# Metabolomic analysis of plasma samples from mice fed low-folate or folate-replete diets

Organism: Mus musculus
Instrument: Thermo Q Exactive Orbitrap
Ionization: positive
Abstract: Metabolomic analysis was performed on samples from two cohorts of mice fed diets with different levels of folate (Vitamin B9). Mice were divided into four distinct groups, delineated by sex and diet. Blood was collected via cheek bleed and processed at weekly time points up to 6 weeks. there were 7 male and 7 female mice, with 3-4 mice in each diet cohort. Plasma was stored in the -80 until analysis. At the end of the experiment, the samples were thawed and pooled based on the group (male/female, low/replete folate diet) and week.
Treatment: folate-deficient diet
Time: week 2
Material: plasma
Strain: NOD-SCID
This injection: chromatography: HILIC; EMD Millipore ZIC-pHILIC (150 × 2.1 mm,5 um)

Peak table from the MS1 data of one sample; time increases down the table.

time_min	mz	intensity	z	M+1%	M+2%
8.63	172.153	1.2e5	-	-	-
8.63	178.123	9.7e4	-	-	-
8.65	313.983	4.5e5	-	-	-
8.65	379.051	2.9e5	-	-	-
8.65	80.948	2.2e5	-	-	-
8.65	248.113	2.1e5	-	-	-
8.65	84.285	1.8e5	-	-	-
8.65	175.090	1.7e5	-	-	-
8.65	714.329	1.5e5	-	-	-
8.65	458.025	1.2e5	-	-	-
8.67	380.048	9.7e5	1	15	-
8.67	398.058	1.9e5	-	-	-
8.67	749.842	1.8e5	-	-	-
8.69	249.023	1.1e5	-	-	-
8.71	287.044	2.6e5	-	-	-
8.71	874.517	1.9e5	-	-	-
8.71	181.038	1.5e5	-	-	-
8.73	336.053	6.7e5	-	-	-
8.73	179.041	4.6e5	-	-	-
8.73	489.123	2.9e5	-	-	-
8.73	450.047	2.7e5	-	-	-
8.73	781.813	1.6e5	-	-	-
8.73	552.061	1.4e5	-	-	-
8.75	446.053	9.3e5	-	-	-
8.75	340.047	9.1e5	-	-	-
8.75	444.056	7.7e5	-	-	-
8.75	499.056	7.3e5	-	-	-
8.75	497.060	6.6e5	-	-	-
8.75	448.050	6.5e5	-	-	-
8.75	717.060	6.3e5	-	-	-
8.75	490.120	6.0e5	-	-	-
8.75	501.053	5.6e5	-	-	-
8.75	709.071	4.8e5	-	-	-
8.75	177.043	4.4e5	-	-	-
8.75	285.047	4.3e5	-	-	-
8.75	342.044	4.2e5	-	-	-
8.75	503.051	4.0e5	-	-	-
8.75	391.053	3.7e5	-	-	-
8.75	442.059	3.6e5	-	-	-
8.75	393.050	3.4e5	-	-	-
8.75	333.099	3.2e5	-	-	-
8.75	719.056	2.5e5	-	-	-
8.75	283.050	2.4e5	-	-	-
8.75	395.047	1.8e5	-	-	-
8.75	216.087	1.5e5	-	-	-
8.75	660.063	1.4e5	-	-	-
8.75	554.056	1.3e5	-	-	-
8.77	163.060	8.2e5	-	-	-
8.77	127.039	7.4e5	-	-	-
8.77	144.066	6.9e5	-	-	-
8.77	97.028	6.5e5	-	-	-
8.77	234.097	6.3e5	-	-	-
8.77	823.014	3.9e5	-	-	-
8.77	287.129	3.5e5	-	-	-
8.77	164.029	3.0e5	-	-	-
8.77	264.108	2.4e5	-	-	-
8.77	256.115	1.8e5	-	-	-
8.79	495.076	9.0e5	-	-	-
8.79	213.094	7.1e5	-	-	-
8.79	323.000	7.1e5	-	-	-
8.79	230.113	5.0e5	-	-	-
8.79	669.179	3.7e5	-	-	-
8.79	87.399	2.7e5	-	-	-
8.81	84.044	8.7e5	-	-	-
8.81	218.150	7.4e5	-	-	-
8.81	383.115	6.0e5	-	-	-
8.81	304.100	5.4e5	-	-	-
8.81	494.079	5.4e5	-	-	-
8.81	274.091	5.4e5	-	-	-
8.81	751.643	5.1e5	-	-	-
8.81	787.811	3.8e5	-	-	-
8.81	219.027	3.8e5	-	-	-
8.81	882.228	3.2e5	-	-	-
8.81	988.814	3.0e5	-	-	-
8.81	130.050	2.8e5	-	-	-
8.81	84.284	2.7e5	-	-	-
8.83	235.080	6.3e5	-	-	-
8.83	406.079	5.7e5	-	-	-
8.83	832.585	4.5e5	-	-	-
8.83	759.213	4.3e5	-	-	-
8.85	156.070	9.2e5	-	-	-
8.85	308.114	7.3e5	-	-	-
8.85	968.806	5.6e5	-	-	-
8.85	487.182	4.6e5	-	-	-
8.85	617.178	4.3e5	-	-	-
8.85	236.073	4.2e5	-	-	-
8.85	330.097	3.5e5	-	-	-
8.85	734.568	3.2e5	-	-	-
8.86	259.025	6.4e5	-	-	-
8.86	750.145	5.6e5	-	-	-
8.86	86.096	4.3e5	-	-	-
8.86	93.045	4.0e5	-	-	-
8.88	968.695	6.0e5	-	-	-
8.88	367.164	5.2e5	-	-	-
8.88	82.052	5.0e5	-	-	-
8.90	83.060	9.8e5	-	-	-
8.90	445.163	8.4e5	-	-	-
8.90	361.087	5.5e5	-	-	-
8.90	373.067	5.1e5	-	-	-
8.90	98.984	4.3e5	-	-	-
